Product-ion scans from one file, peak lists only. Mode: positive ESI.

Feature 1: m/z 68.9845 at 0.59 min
41.0378 Th, 17
42.0357 Th, 100
49.9891 Th, 67
68.9861 Th, 12

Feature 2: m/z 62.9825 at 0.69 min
45.0094 Th, 100

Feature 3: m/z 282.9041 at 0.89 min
45.0343 Th, 71
80.9477 Th, 15
82.9430 Th, 89
96.9231 Th, 59
98.9185 Th, 54
100.9167 Th, 100
164.9210 Th, 14
206.0914 Th, 8
214.9175 Th, 25
237.0217 Th, 55

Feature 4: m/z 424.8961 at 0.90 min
90.9756 Th, 41
96.9206 Th, 46
106.9489 Th, 17
114.8911 Th, 54
135.0031 Th, 24
177.0644 Th, 21
180.8960 Th, 41
191.0774 Th, 45
220.9362 Th, 55
240.0328 Th, 17
260.8325 Th, 26
262.8332 Th, 20
288.8597 Th, 11
288.9219 Th, 100
308.9441 Th, 11
318.8025 Th, 10
320.8026 Th, 58
357.0973 Th, 26

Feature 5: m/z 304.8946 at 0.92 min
82.9459 Th, 55
112.8928 Th, 27
186.9117 Th, 100
241.9804 Th, 31
246.8653 Th, 18
287.1005 Th, 37

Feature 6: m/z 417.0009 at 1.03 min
96.9176 Th, 5
112.8959 Th, 21
199.9881 Th, 20
335.0226 Th, 11
359.0385 Th, 6
381.0254 Th, 100
381.3730 Th, 4

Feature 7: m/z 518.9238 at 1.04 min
98.9185 Th, 77
266.8418 Th, 87
403.0093 Th, 100
458.9620 Th, 5
460.9621 Th, 80

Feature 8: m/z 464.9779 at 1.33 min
40.9612 Th, 4
82.9448 Th, 4
96.9205 Th, 8
135.0023 Th, 22
162.0485 Th, 10
164.0295 Th, 5
164.0550 Th, 3
191.0779 Th, 5
205.0887 Th, 4
210.0155 Th, 3
214.0550 Th, 5
270.9786 Th, 3
280.0917 Th, 3
353.1288 Th, 4
396.9869 Th, 100
397.9932 Th, 5
418.9873 Th, 4
464.9830 Th, 3

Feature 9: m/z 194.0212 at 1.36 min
40.9611 Th, 36
80.9487 Th, 100
136.0465 Th, 35
194.0181 Th, 9

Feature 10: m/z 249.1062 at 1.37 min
98.0580 Th, 4
104.1070 Th, 25
105.1094 Th, 8
106.1101 Th, 6
109.9926 Th, 8
116.0688 Th, 7
118.0868 Th, 4
120.0800 Th, 8
121.0826 Th, 3
123.1004 Th, 3
129.0038 Th, 4
136.0491 Th, 100
137.0068 Th, 5
137.0441 Th, 4
165.1378 Th, 13
166.1400 Th, 13
191.0383 Th, 26
204.0611 Th, 6

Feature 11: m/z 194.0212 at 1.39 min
62.9819 Th, 67
63.0107 Th, 2
118.0859 Th, 53
119.0891 Th, 100
134.9894 Th, 28
147.0945 Th, 72
147.1270 Th, 5
148.0137 Th, 42
148.0709 Th, 35
194.0206 Th, 41

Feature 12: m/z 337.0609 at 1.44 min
62.9822 Th, 3
103.9843 Th, 2
132.0027 Th, 17
138.0523 Th, 13
146.0183 Th, 11
160.0338 Th, 4
175.0444 Th, 10
178.0080 Th, 6
203.0754 Th, 25
204.0230 Th, 50
217.0547 Th, 8
233.0496 Th, 10
235.0659 Th, 2
247.0642 Th, 10
261.0433 Th, 4
279.0551 Th, 32
293.0714 Th, 3
337.0608 Th, 100

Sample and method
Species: Homo sapiens
MS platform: 6545 Q-TOF LC/MS
Study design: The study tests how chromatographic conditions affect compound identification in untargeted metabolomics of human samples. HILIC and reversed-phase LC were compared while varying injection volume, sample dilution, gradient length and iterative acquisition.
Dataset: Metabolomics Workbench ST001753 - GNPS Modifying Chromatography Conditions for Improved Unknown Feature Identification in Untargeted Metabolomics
